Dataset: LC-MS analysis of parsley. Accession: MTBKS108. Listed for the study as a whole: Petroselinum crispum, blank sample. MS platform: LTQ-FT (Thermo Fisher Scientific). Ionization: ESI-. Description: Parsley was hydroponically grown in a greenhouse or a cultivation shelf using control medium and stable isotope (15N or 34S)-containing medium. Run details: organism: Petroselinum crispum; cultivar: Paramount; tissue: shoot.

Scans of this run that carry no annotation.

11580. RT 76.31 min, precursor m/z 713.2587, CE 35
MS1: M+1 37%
206.9510 3
295.1805 3
297.2924 5
298.2845 3
311.1755 6
324.3682 2
369.1461 17
370.2772 17
371.0950 3
383.1639 4
491.0649 2
505.3075 46
506.3973 88
507.3641 26
519.2859 6
520.3719 30
521.2670 6
523.3491 4
524.2915 10
525.2804 4
537.2432 24
538.3266 100
539.4343 22
551.5956 2
552.4351 5
670.0279 2
699.2107 15
700.2155 3

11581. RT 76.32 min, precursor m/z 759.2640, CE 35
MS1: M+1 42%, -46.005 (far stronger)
321.2426 4
325.3687 32
425.4524 46
428.3864 4
470.6964 16
551.4877 7
554.7015 11
598.5308 18
633.2870 87
635.0475 14
641.5554 10
647.6893 5
685.3873 30
687.0445 12
697.5734 38
712.8979 64
715.3243 82
731.3148 40
736.0362 38
740.2855 13
741.5302 100

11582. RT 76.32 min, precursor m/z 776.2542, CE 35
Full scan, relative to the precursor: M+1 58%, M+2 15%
255.2201 5
270.1935 12
309.3068 10
313.2050 16
444.4427 24
447.1863 15
449.4299 13
463.3098 5
481.4342 17
493.5156 16
563.3469 37
609.0069 6
627.3049 6
655.2747 13
684.9880 13
699.5477 10
711.6317 15
713.3917 20
716.8214 9
717.6722 6
729.6238 70
730.6395 100
732.3131 26
743.5213 14
745.8439 3
754.5016 5
757.4809 84
758.6857 22

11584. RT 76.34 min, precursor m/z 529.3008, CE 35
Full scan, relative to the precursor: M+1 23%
181.1890 5
197.0255 5
199.1905 16
207.0098 47
234.8382 9
257.2059 16
290.8362 3
293.2093 55
309.2935 4
323.0948 3
343.1899 30
361.0916 12
415.1296 5
417.0637 4
443.0716 49
445.2347 6
465.2339 28
467.4008 4
469.0013 2
477.0159 4
479.3201 14
483.1320 100
485.2552 19
486.0930 3
494.2988 5
501.5197 3
511.5200 43
520.0301 3

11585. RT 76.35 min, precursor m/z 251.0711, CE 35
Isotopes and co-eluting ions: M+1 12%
110.9452 13
143.0277 5
163.0450 22
169.1804 32
179.1651 18
182.9695 15
191.2008 11
206.2455 37
207.0018 67
208.1818 54
209.2316 20
215.0882 8
222.1803 35
223.2165 100
224.0983 15
233.1383 64
235.2186 19

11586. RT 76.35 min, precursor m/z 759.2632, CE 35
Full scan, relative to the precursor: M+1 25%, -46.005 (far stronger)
256.1195 32
329.3610 15
371.0073 22
410.1489 42
479.3994 59
562.5015 50
590.8268 8
610.9134 15
647.1530 9
675.0369 70
677.2534 25
679.7431 32
683.7075 19
687.5841 27
711.1911 19
713.4770 14
731.2278 18
736.1354 29
740.7059 100
741.7201 99

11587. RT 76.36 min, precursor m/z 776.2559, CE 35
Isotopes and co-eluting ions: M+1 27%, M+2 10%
356.0464 7
462.4434 6
463.4742 18
464.1133 11
465.3080 6
483.3741 14
521.1501 68
524.1453 7
604.6889 25
632.4233 10
638.5213 10
660.3859 37
677.5047 28
688.0566 50
694.4532 14
708.5256 5
713.3938 14
714.0482 22
721.0917 23
727.9919 5
729.5110 78
730.5469 100
732.6194 50
740.5126 15
757.5891 47
758.5045 7

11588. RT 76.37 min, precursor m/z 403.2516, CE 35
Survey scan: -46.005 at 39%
159.0932 2
163.1465 4
181.2151 2
233.0502 10
275.9006 3
293.1502 3
331.3354 2
339.3789 76
341.3932 6
357.2602 100
367.2367 4
385.3011 33
387.4086 6
388.3217 3

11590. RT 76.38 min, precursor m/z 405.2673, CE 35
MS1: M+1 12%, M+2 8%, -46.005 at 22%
341.3731 28
358.6520 7
359.3199 100
386.8470 3

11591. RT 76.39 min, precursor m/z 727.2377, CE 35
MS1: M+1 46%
256.2203 10
280.2249 18
311.2272 5
323.0777 7
341.1276 9
351.2451 10
367.1481 7
368.1196 8
395.2603 10
409.2531 7
489.3849 17
501.2497 100
519.5079 6
531.3201 14
533.3076 17
536.3950 4
537.7070 8
541.3663 5
543.2741 9
551.2187 64
574.1425 4
584.4696 10
588.5918 6
600.4063 8
611.5168 7
613.7745 4
666.8422 7
680.6075 27
681.8405 14
682.7955 19
683.5767 8
690.6251 5
696.4069 18
708.7905 33
709.7095 17
711.6653 8

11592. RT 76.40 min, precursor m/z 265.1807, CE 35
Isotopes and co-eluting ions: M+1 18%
97.0461 5
142.9816 21
149.1174 3
151.1208 3
167.0981 51
183.0996 2
195.1206 3
196.1173 2
221.1961 12
223.2038 2
237.2840 5
247.2372 100

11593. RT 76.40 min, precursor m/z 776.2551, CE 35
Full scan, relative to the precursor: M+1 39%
300.0934 7
322.1863 6
327.1831 8
371.8762 2
378.1580 3
430.2271 5
431.1157 4
435.2494 7
459.2988 3
465.3253 7
483.5568 6
519.2783 10
539.2109 26
540.3539 8
563.2189 10
583.5936 3
590.0154 8
674.4594 3
675.4251 11
686.2090 4
687.5608 6
700.2922 7
701.7992 5
704.4982 3
707.2056 5
716.1756 6
719.4615 7
721.6050 3
729.6866 100
730.6347 47
731.7573 18
743.6521 26
744.4219 5
756.0569 14
757.3776 34
758.7152 17

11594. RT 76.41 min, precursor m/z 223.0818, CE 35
163.0220 100
177.0360 2
179.1631 3

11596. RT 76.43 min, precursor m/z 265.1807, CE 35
143.0893 12
149.0824 6
155.0371 4
167.0952 46
196.1862 4
203.1937 11
221.1653 9
237.0782 4
247.2460 100

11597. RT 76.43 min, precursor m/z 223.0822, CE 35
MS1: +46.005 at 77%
162.9939 100
179.0371 2
181.0329 2
205.2323 2

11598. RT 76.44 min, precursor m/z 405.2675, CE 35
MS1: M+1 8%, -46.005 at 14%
341.4115 28
359.2424 100
387.3079 14

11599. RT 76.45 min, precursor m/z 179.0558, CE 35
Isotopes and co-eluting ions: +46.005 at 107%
80.9447 3
87.0520 8
88.9529 8
100.9834 2
116.9989 3
119.0905 10
130.9126 4
134.8291 7
135.9669 3
141.0477 10
143.0212 7
148.9889 5
151.1073 8
159.1410 15
160.9018 100
163.9829 67

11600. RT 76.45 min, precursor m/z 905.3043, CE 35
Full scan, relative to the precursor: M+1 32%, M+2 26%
318.3753 4
330.4055 3
371.8323 10
389.2183 4
425.4720 10
471.2053 23
499.4774 2
515.1141 12
537.4159 9
539.6420 13
574.5406 3
649.3687 11
661.0139 22
662.6626 14
663.3165 14
679.5546 8
693.5693 11
697.1938 3
711.3120 74
714.0912 6
729.2231 57
743.3942 13
756.6009 5
762.9496 11
808.5377 14
815.3245 11
844.6243 3
857.1683 49
858.9859 7
866.7032 8
869.5487 3
870.7569 3
886.5767 8
887.3094 100
888.0901 5
890.3527 3

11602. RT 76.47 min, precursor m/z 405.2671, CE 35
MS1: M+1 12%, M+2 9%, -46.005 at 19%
341.3945 19
359.2040 100
387.3383 12

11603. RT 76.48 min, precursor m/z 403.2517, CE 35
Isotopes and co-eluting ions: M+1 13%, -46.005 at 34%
144.9262 5
255.0740 4
331.2057 8
339.3601 60
347.2854 4
349.1614 4
357.1461 100
359.3177 5
361.0119 2
375.9497 3
382.8307 6
385.2432 44
388.7556 11

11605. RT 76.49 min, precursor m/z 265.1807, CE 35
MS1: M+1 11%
97.1013 2
143.0135 9
151.1601 3
167.0428 66
168.1939 2
177.1844 4
182.9774 2
195.0492 7
219.1864 3
237.1632 7
247.2994 100

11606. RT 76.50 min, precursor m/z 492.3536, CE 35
255.2159 100
372.0803 3
388.3333 2
430.7745 3
445.5355 3
446.2311 39
448.4435 7
454.3611 9
456.3006 27
474.4386 3
483.5544 3

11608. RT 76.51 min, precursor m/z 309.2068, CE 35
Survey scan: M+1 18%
137.1151 4
171.0597 77
183.1497 2
185.0773 9
201.1967 29
213.1783 8
225.1244 3
229.2237 6
247.1458 4
263.2433 3
265.2198 4
273.2662 25
291.2884 100

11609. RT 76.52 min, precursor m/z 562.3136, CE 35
269.1562 34
431.3369 7
502.3586 100
503.2479 2

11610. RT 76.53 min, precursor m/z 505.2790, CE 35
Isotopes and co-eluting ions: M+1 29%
145.0762 7
285.3479 2
413.3578 54
431.3196 100
459.1457 4
469.3934 2

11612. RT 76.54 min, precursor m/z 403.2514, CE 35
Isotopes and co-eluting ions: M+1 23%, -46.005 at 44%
184.8413 2
298.9479 2
301.1816 4
303.3592 4
310.7893 2
318.1557 3
334.9809 3
339.3591 61
357.2465 100
359.2086 7
384.9804 24
387.3167 5

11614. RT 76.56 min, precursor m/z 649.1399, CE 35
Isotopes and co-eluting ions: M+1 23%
298.0217 6
369.0077 2
520.6559 3
557.1362 2
562.3104 3
563.4014 5
587.2674 2
602.8384 9
605.2455 100
616.7466 3
630.6505 5
631.2796 13

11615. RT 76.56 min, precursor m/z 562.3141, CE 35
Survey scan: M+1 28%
269.1520 17
431.2757 3
502.4158 100

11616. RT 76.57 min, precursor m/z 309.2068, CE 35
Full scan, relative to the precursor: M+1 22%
137.0988 3
171.0823 58
183.1065 3
185.0853 6
197.1278 3
201.1934 21
213.1469 4
225.2018 3
229.2145 7
247.2841 5
263.2775 3
265.1596 2
273.2664 20
291.2246 100

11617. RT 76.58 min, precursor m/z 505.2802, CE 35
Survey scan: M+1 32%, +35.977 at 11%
144.9542 6
413.3268 47
431.3198 100

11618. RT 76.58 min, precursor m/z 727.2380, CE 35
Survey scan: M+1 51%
240.0260 5
281.2900 4
309.0708 13
339.2085 5
340.4000 4
341.2943 8
353.2981 8
357.6520 4
369.3116 8
371.2111 11
395.3719 9
409.2627 7
457.3113 11
458.5056 4
490.3261 6
501.2658 100
502.2937 26
503.1791 8
515.0325 9
516.1843 4
519.2323 29
520.4180 4
533.3397 15
534.2724 4
537.4429 7
551.3450 95
552.3732 21
557.7954 5
664.5008 5
681.0898 5
683.3267 19
684.5780 4
686.9955 6
692.2651 4
709.5041 28
710.4128 8

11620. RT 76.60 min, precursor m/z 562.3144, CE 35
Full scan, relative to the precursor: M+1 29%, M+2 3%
269.0441 11
431.2654 3
502.2847 100

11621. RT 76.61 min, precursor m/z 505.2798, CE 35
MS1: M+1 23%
145.0266 6
413.3180 53
431.4095 100

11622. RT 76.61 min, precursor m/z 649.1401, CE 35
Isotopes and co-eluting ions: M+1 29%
324.9955 3
466.1525 2
492.2991 2
565.0606 3
574.2997 2
603.3027 6
605.2472 100
630.9096 3

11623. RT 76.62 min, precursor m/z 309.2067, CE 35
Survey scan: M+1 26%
171.1257 35
185.1204 5
197.0876 5
201.0647 16
213.1989 4
225.2639 7
229.2644 4
247.3133 5
251.1525 2
263.1924 4
265.1930 5
273.2585 18
291.2245 100

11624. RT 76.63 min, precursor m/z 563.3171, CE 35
269.0344 79
270.1118 3
409.3707 3
431.2169 11
502.5693 19
503.3233 100
519.3704 2
545.8087 2

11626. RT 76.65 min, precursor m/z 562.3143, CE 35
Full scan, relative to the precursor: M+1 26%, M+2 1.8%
269.1372 65
270.1822 4
311.1926 4
391.2327 2
413.4065 3
431.1865 11
432.2443 2
443.2488 4
502.5704 22
503.3889 100
545.5391 2

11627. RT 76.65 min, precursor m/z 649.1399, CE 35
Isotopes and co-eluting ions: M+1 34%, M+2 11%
333.1502 2
341.2026 3
465.3657 4
560.7106 8
586.7789 2
590.3196 3
595.6298 3
601.9957 8
602.9960 8
604.1322 5
605.3179 100
612.6875 3
617.6564 6
631.1719 10

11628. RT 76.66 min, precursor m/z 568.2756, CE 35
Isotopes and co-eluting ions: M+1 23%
263.0046 2
284.1400 2
300.3170 2
315.2954 4
406.7139 2
470.3696 2
488.3657 2
505.4872 100
506.4621 2
524.7618 3
532.1289 2
536.5475 3
550.3393 10

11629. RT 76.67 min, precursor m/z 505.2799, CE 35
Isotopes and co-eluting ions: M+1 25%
144.9842 6
285.3122 3
413.3151 50
414.4507 21
431.3502 100
432.4001 39
